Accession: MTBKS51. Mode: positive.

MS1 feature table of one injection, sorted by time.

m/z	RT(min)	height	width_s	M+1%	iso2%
645.589	17.79	9.1e1	9	-	-
673.602	17.79	6.9e1	5	-	-
746.548	17.80	1.0e2	7	-	-
508.815	17.81	1.3e2	3	-	-
463.798	17.81	7.9e1	3	-	-
422.788	17.82	1.0e2	2	-	-
375.782	17.82	1.0e2	2	-	-
419.784	17.82	7.2e1	2	-	-
195.994	17.83	7.6e1	4	-	-
130.009	17.85	1.1e2	11	-	-
178.992	17.85	4.9e1	5	-	-
111.520	17.85	4.7e1	7	-	-
165.984	17.86	6.5e1	5	-	-
277.859	17.87	1.1e2	9	-	-
326.874	17.87	7.0e1	5	-	-
301.890	17.87	6.5e1	7	-	-
512.807	17.87	4.6e1	10	-	-
328.882	17.88	6.8e1	6	-	-
326.878	17.88	6.3e1	6	-	-
163.992	17.88	5.8e1	10	-	-
126.964	17.88	5.8e1	12	-	-
192.978	17.88	5.3e1	6	-	-
152.957	17.88	5.0e1	5	-	-
306.871	17.88	4.4e1	4	-	-
402.778	17.88	4.3e1	5	-	-
156.971	17.89	1.0e2	5	-	-
125.962	17.89	7.7e1	4	-	-
138.994	17.89	6.9e1	12	-	-
307.871	17.89	4.8e1	8	-	-
171.993	17.89	1.1e2	15	-	-
112.962	17.89	6.3e1	21	-	-
169.978	17.90	1.1e2	14	-	-
110.520	17.90	8.9e1	14	-	-
254.858	17.90	8.6e1	14	-	-
296.863	17.90	8.6e1	3	-	-
286.881	17.90	4.4e1	4	-	-
187.963	17.90	3.6e1	10	-	-
109.021	17.91	4.8e1	6	-	-
313.897	17.91	3.5e1	8	-	-
275.886	17.92	1.0e2	11	-	-
247.942	17.92	7.2e1	14	-	-
127.968	17.92	3.7e1	9	-	-
451.762	17.92	3.7e1	4	-	-
262.857	17.92	3.6e1	6	-	-
297.878	17.93	1.3e2	3	-	-
453.773	17.93	7.6e1	5	-	-
361.780	17.93	4.4e1	6	-	-
230.875	17.93	3.5e1	5	-	-
114.967	17.94	1.3e2	22	-	-
263.867	17.94	7.1e1	13	-	-
105.962	17.94	5.8e1	10	-	-
138.997	17.94	5.5e1	4	-	-
371.785	17.94	4.8e1	7	-	-
176.972	17.94	4.3e1	12	-	-
147.969	17.94	1.4e2	16	-	-
318.792	17.94	6.6e1	5	-	-
276.891	17.94	6.2e1	4	-	-
404.800	17.94	5.1e1	5	-	-
241.885	17.95	7.0e1	5	-	-
131.972	17.95	4.0e1	12	-	-
480.704	17.96	7.2e1	14	-	-
200.998	17.96	6.1e1	9	-	-
304.886	17.97	1.2e2	11	-	-
184.982	17.97	9.4e1	5	-	-
276.895	17.97	7.5e1	5	-	-
102.014	17.97	5.1e1	16	-	-
129.957	17.97	4.0e1	11	-	-
328.892	17.97	3.9e1	3	-	-
305.885	17.98	5.5e1	7	-	-
404.793	17.98	4.2e1	8	-	-
109.021	17.98	3.7e1	6	-	-
297.878	17.99	1.2e2	6	31	-
100.510	17.99	4.0e1	6	-	-
525.699	17.99	3.7e1	6	-	-
481.704	18.00	4.5e1	6	-	-
276.890	18.00	6.1e1	12	-	-
509.707	18.00	5.8e1	7	-	-
121.959	18.00	4.8e1	4	-	-
152.994	18.01	5.4e1	7	-	-
259.888	18.02	1.1e2	8	-	-
156.972	18.02	9.2e1	5	-	-
277.867	18.02	4.7e1	5	-	-
285.890	18.03	7.2e1	6	-	-
318.789	18.04	7.2e1	12	-	-
299.890	18.05	9.7e1	4	-	-
286.886	18.05	3.5e1	4	-	-
184.986	18.05	7.5e1	6	-	-
244.864	18.05	4.7e1	8	-	-
140.999	18.05	4.4e1	12	-	-
408.779	18.06	1.0e2	7	-	-
247.866	18.06	3.6e1	6	-	-
140.959	18.07	6.2e1	20	-	-
144.982	18.10	3.7e1	7	-	-
126.966	18.13	3.9e1	5	-	-
156.970	18.14	4.9e1	7	-	-
145.931	18.17	3.6e1	6	-	-
259.883	18.18	4.6e1	3	-	-
112.964	18.22	4.5e1	13	-	-
140.956	18.24	3.7e1	6	-	-
263.864	18.29	3.9e1	5	-	-
115.968	18.32	3.7e1	7	-	-
182.972	18.47	5.9e1	7	-	-
186.957	18.48	4.6e1	11	-	-
158.003	18.49	4.9e1	20	-	-
139.962	18.49	4.8e1	9	-	-
145.929	18.56	4.9e1	16	-	-
100.930	18.60	3.5e1	10	-	-
246.859	18.73	3.6e1	4	-	-
258.881	18.74	3.9e1	12	-	-
139.966	18.75	4.4e1	9	-	-
117.936	18.77	6.3e1	27	-	-
186.955	18.87	3.6e1	28	-	-
145.930	18.93	5.7e1	16	-	-
146.938	18.96	5.9e1	32	-	-
128.949	19.00	5.4e1	14	-	-
130.964	19.01	4.5e1	8	-	-
128.952	19.15	5.0e1	7	-	-
130.967	19.22	5.1e1	12	-	-
145.931	19.25	6.0e1	8	-	-
146.938	19.29	5.8e1	24	-	-
